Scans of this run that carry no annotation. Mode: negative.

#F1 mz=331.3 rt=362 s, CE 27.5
large (>33%): 313.3. medium (8-33%): 314.2. small (<8%): 331.3.

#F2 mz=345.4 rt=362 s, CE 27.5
large (>33%): 313.3. medium (8-33%): 314.3. small (<8%): 331.3.

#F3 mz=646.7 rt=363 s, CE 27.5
large (>33%): 390.5,616.7,365.5,627.6,391.5,364.5,615.7,617.7. medium (8-33%): 614.6,628.6,406.3,366.4,263.3,347.4,598.8,392.5,613.6,629.7,599.8,367.4,237.1. small (<8%): 389.5.

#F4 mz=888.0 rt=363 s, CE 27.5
large (>33%): 726.6,824.6,725.6. medium (8-33%): 765.6,826.6,766.7,739.4,740.5,724.9,825.8,827.6. small (<8%): 751.8,752.8,809.8,810.6,799.3,755.6,764.8,811.5,834.4,767.6,869.9.

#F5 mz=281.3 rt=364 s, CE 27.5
large (>33%): 263.2,281.2. medium (8-33%): 262.3,264.3,237.2,248.2. small (<8%): 222.5,253.3,251.2,192.9,245.7,249.1,225.3,211.1,260.5,204.0,148.2,163.9,223.3,246.4,197.2,261.4.

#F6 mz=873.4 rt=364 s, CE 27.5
large (>33%): 741.6. medium (8-33%): 724.5,725.6,726.7. small (<8%): 796.6,737.6,750.6,751.6,711.5.

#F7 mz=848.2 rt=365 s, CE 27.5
large (>33%): 699.6,727.6,700.6,786.5,797.7. medium (8-33%): 798.6,725.6,698.8,726.8,701.4,728.4,771.6,770.8,711.5,784.7. small (<8%): 406.5,712.5,828.7,662.7,685.6,447.2,772.6.

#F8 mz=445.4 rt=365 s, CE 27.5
large (>33%): 313.3,415.3. medium (8-33%): 314.3,427.4,416.4,191.0. small (<8%): 295.3,428.5,331.4.

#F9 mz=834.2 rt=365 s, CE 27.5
large (>33%): 742.7,700.7,701.7,743.7,772.7,699.9. medium (8-33%): 741.9,773.6,711.5,772.0,744.8,702.7,712.6,783.7. small (<8%): 782.4,770.5,685.5,686.6,713.6,755.5,672.5,784.6.

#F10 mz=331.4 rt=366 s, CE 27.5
large (>33%): 313.4. medium (8-33%): 314.3. small (<8%): 331.3.

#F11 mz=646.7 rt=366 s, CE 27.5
large (>33%): 390.3,616.7,365.4,627.6,364.4,615.7,617.7. medium (8-33%): 614.7,391.4,628.6,366.4,406.4,263.1,392.5,598.6,613.8,347.4,629.7. small (<8%): 237.2,363.4,367.4,407.4.

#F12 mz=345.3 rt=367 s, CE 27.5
large (>33%): 313.3. medium (8-33%): 314.3. small (<8%): 331.2.

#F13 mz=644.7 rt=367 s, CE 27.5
large (>33%): 627.6,614.6,390.4,388.4,365.4,615.7,612.6,364.4. medium (8-33%): 363.4,613.8,391.6,261.2,406.4,596.6,366.5,404.3,626.5,347.4,389.3,263.2. small (<8%): 597.6,362.4.

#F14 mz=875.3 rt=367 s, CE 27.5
large (>33%): 726.7,727.6,753.6,741.7. medium (8-33%): 742.7,812.6,752.8,754.5,743.8,797.6. small (<8%): 811.8,712.6,798.5,797.0,739.4,713.5.

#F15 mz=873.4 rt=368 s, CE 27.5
large (>33%): 741.7. medium (8-33%): 724.6,726.6,725.7,796.4. small (<8%): 750.8,737.5,751.7,810.6,811.7,752.7.

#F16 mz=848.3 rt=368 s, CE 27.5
large (>33%): 727.6,699.7,700.6,786.7. medium (8-33%): 726.9,701.6,798.6,797.7,725.6,728.5,698.6,786.0,771.6,828.6,662.6,784.7,770.8. small (<8%): 663.7,712.7,769.5,406.5,684.6.

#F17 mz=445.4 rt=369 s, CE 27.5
large (>33%): 313.3. medium (8-33%): 415.4,314.3,427.4,416.4,191.0. small (<8%): 295.3,331.3,428.3.

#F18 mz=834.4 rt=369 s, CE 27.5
large (>33%): 700.6,742.7,772.7,743.7,701.7. medium (8-33%): 713.5,699.6,741.8,773.6,771.8,702.7,744.7,712.6. small (<8%): 711.6,687.6,757.6,774.6,672.6,714.5,770.5,686.7,816.6.

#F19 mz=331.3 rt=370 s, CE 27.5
large (>33%): 313.2. medium (8-33%): 314.2. small (<8%): 331.2.

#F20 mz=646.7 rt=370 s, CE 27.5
large (>33%): 390.5,616.7,365.4,627.6,617.7,364.4,615.6,614.7,628.6. medium (8-33%): 391.5,406.4,366.5,263.2,598.8,392.5,347.3,629.7,237.2,363.6,613.7,367.5. small (<8%): 389.4.

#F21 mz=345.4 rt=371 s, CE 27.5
large (>33%): 313.3. medium (8-33%): 314.3. small (<8%): 331.3.

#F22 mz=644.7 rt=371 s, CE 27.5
large (>33%): 614.7,390.5,627.6,388.4,365.5,615.7,612.7,364.5. medium (8-33%): 363.4,613.9,626.9,391.4,261.2,362.6,596.6,406.4,389.4,263.2,597.7,404.4,366.5. small (<8%): 347.5.

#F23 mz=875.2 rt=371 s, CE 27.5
large (>33%): 726.7,753.5,727.7,741.7. medium (8-33%): 742.8,812.7,752.8,797.6,754.5,812.0. small (<8%): 743.8,713.8,712.6.

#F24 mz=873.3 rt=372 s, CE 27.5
large (>33%): 741.7,724.7. medium (8-33%): 725.6. small (<8%): 750.6,726.7,796.6,751.7,810.7,737.6,825.5,809.7.

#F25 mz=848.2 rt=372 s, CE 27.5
large (>33%): 699.6,700.6,727.6,786.6. medium (8-33%): 726.7,698.8,797.8,725.6,662.7,785.8,828.6,684.8,784.5,771.5,711.6,701.6,406.4,488.4. small (<8%): 798.7,482.2,829.6,728.6.

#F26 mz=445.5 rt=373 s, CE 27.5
large (>33%): 313.2,415.3. medium (8-33%): 314.2,427.4,416.4,191.0. small (<8%): 428.4,331.3,295.3.

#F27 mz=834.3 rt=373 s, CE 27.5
large (>33%): 772.6,700.7,713.5,742.7,701.8,743.7. medium (8-33%): 712.7,773.5,711.5,699.7,741.9,770.6,744.8,687.6,714.5,685.6,702.8,757.5,771.8,686.6. small (<8%): 774.6,755.3.

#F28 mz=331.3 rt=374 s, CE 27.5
large (>33%): 313.3. medium (8-33%): 314.3. small (<8%): 331.4.

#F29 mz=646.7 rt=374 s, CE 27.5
large (>33%): 390.4,616.6,365.4,627.6,364.5,615.6,614.7,617.6. medium (8-33%): 391.4,628.7,263.2,366.4,406.5,598.6,389.8,347.4,392.4,629.7,407.4. small (<8%): 367.5,237.2,613.5.

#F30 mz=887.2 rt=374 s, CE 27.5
large (>33%): 823.5,724.5,824.7,765.5,764.5. medium (8-33%): 739.5,738.6,826.5,825.6,808.5,725.8,809.6,766.5. small (<8%): 763.6,750.6,867.6,794.5,810.5,811.7,870.0,624.3,827.6.

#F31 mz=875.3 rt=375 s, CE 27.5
large (>33%): 726.7,727.6,753.6. medium (8-33%): 812.5,741.7,752.7,754.5,797.5,742.7. small (<8%): 811.7,743.8,739.6,796.7.

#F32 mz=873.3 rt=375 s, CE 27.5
large (>33%): 724.6,725.6,741.7,726.8. medium (8-33%): 752.6,796.6,750.6,811.7,751.6. small (<8%): 813.9,810.8,798.6,737.5,809.6,825.9,812.9,738.1,828.3,795.4,826.7.

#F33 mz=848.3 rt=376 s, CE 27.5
large (>33%): 727.6,786.5,700.7. medium (8-33%): 701.6,727.0,771.3,699.7,728.4,447.4. small (<8%): 828.7,662.7,829.5,713.6,772.5,725.7,787.4,784.8,712.7,482.3,686.6,407.2,685.4.

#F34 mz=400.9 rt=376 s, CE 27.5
large (>33%): 401.0,294.9. small (<8%): 295.9.

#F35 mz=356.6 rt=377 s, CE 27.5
large (>33%): 294.9,312.0,312.8. small (<8%): 334.6,188.8,315.0,290.3,246.0.

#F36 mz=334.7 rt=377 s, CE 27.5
large (>33%): 294.9. small (<8%): 296.0.

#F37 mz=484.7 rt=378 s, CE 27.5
large (>33%): 440.9. small (<8%): 441.9,400.9,379.0,451.0.

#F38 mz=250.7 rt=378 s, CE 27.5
large (>33%): 206.6. medium (8-33%): 188.9,205.1. small (<8%): 179.1,221.1,235.1,207.4,217.9,177.9,194.3.

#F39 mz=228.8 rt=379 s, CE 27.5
large (>33%): 189.0,184.8. small (<8%): 167.0.

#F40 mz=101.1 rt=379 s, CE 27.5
large (>33%): 100.9. medium (8-33%): 57.0.

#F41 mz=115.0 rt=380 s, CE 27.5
large (>33%): 115.0. medium (8-33%): 70.9. small (<8%): 97.1.

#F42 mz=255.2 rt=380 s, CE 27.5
large (>33%): 237.0. medium (8-33%): 255.2,211.1. small (<8%): 245.6,223.0,176.3,165.1,196.9,210.1,184.2.

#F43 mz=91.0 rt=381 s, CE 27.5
large (>33%): 91.0. small (<8%): 71.0,59.0,88.9.

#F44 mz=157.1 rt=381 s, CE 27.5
large (>33%): 157.0. small (<8%): 113.0,139.0,111.1,127.9,116.9.

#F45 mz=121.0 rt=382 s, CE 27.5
large (>33%): 120.9. small (<8%): 77.0.

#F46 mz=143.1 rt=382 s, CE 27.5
large (>33%): 143.0. small (<8%): 124.8,99.0,99.9,96.9,98.0,59.0,114.8.

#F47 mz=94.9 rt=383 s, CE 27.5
large (>33%): 94.9.

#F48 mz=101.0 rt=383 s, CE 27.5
large (>33%): 101.0. small (<8%): 56.9,73.1.

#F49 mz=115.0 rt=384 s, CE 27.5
large (>33%): 114.9. small (<8%): 70.9,96.9.

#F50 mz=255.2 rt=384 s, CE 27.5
large (>33%): 236.9. medium (8-33%): 255.0. small (<8%): 210.8,235.9,237.8,191.9.

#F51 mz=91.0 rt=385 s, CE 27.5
large (>33%): 90.9. small (<8%): 71.0,59.0,89.0.

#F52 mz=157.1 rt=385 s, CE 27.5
large (>33%): 157.1. small (<8%): 113.0,139.2,138.5,111.1,125.1,114.1,87.1,119.9,137.1,139.9,129.1.

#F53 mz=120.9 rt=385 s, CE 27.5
large (>33%): 120.9. small (<8%): 76.9.

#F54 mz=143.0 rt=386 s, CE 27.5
large (>33%): 142.9. small (<8%): 124.9,98.8,72.9,98.2,99.9,86.9,114.0,85.0,112.0,102.9.

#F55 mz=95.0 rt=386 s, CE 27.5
large (>33%): 94.9.

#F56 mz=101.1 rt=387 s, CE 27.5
large (>33%): 101.0. medium (8-33%): 56.9.

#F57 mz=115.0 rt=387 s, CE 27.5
large (>33%): 115.0. small (<8%): 97.1,71.0.

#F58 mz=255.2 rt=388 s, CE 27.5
large (>33%): 236.9. medium (8-33%): 254.9. small (<8%): 237.9,236.2,246.1,247.0,211.0.

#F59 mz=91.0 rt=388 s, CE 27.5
large (>33%): 91.0. small (<8%): 59.0,71.0,88.9.

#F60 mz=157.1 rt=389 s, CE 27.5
large (>33%): 157.0. medium (8-33%): 112.9. small (<8%): 139.0,95.0,85.0.

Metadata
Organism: Rattus norvegicus
Acquired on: Thermo Q Exactive Orbitrap
Study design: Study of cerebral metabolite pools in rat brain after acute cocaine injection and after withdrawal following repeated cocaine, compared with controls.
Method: negative mode, reversed phase C18-PFP
Material: brain tissue
This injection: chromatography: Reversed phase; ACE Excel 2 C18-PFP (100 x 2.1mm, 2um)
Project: Cocaine administration and withdrawal
